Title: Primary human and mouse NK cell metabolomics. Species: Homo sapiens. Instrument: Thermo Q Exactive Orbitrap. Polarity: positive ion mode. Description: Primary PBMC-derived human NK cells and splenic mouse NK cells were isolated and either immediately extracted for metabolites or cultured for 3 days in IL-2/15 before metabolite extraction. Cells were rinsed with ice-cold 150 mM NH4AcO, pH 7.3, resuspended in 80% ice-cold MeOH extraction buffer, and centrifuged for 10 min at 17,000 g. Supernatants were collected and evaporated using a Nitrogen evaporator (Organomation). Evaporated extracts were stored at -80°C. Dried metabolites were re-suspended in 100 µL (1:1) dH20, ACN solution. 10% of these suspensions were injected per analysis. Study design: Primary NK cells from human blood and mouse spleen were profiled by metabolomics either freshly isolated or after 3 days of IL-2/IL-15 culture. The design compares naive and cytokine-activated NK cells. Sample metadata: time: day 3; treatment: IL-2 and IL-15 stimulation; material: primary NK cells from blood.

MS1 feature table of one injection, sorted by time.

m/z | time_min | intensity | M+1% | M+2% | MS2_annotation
86.096 | 7.11 | 1.3e5 | - | - |
309.128 | 7.16 | 1.2e7 | 11 | 2 | C11H21N2O8+
132.077 | 7.16 | 4.3e6 | 5 | - |
291.118 | 7.16 | 2.4e6 | 12 | - |
446.158 | 7.16 | 5.5e5 | 18 | - |
773.076 | 7.16 | 4.9e5 | 19 | 23 |
148.004 | 7.16 | 2.9e5 | - | - |
84.044 | 7.16 | 2.8e5 | - | - |
256.103 | 7.16 | 2.1e5 | - | - |
445.162 | 7.16 | 1.3e5 | - | - |
126.022 | 7.21 | 1.7e7 | 2 | 4 |
129.066 | 7.21 | 3.0e6 | 5 | - |
83.061 | 7.21 | 1.9e5 | - | - |
84.045 | 7.31 | 1.0e7 | 4 | - |
130.044 | 7.31 | 9.0e5 | - | - |
130.054 | 7.31 | 8.5e5 | - | - |
147.081 | 7.31 | 7.5e5 | - | - |
130.043 | 7.31 | 3.1e5 | - | - |
147.068 | 7.31 | 2.9e5 | - | - |
293.145 | 7.31 | 1.8e5 | - | - |
130.041 | 7.31 | 1.6e5 | - | - |
147.065 | 7.31 | 1.5e5 | - | - |
130.050 | 7.37 | 1.3e8 | 0 | 1 | C5H8NO3+
147.076 | 7.37 | 1.2e8 | 0 | 1 |
131.053 | 7.37 | 7.5e6 | 2 | - |
148.079 | 7.37 | 6.7e6 | 2 | - |
101.071 | 7.37 | 4.4e6 | 4 | - |
110.071 | 7.37 | 1.0e6 | - | - | C5H8N3+
102.055 | 7.37 | 8.7e5 | 4 | - |
190.107 | 7.37 | 8.6e5 | 10 | - | C8H16NO4+
208.117 | 7.37 | 6.0e5 | 7 | - | C8H18NO5+
171.076 | 7.37 | 5.9e5 | 9 | - |
112.039 | 7.37 | 1.6e5 | - | - |
358.163 | 7.37 | 1.5e5 | - | - |
169.058 | 7.42 | 2.8e6 | 5 | - | C5H10N2O3 [M+Na]+
148.073 | 7.42 | 9.2e5 | - | - |
147.070 | 7.42 | 8.5e5 | - | - |
151.047 | 7.42 | 8.0e5 | - | - |
147.071 | 7.42 | 5.9e5 | - | - |
135.066 | 7.42 | 5.3e5 | - | - |
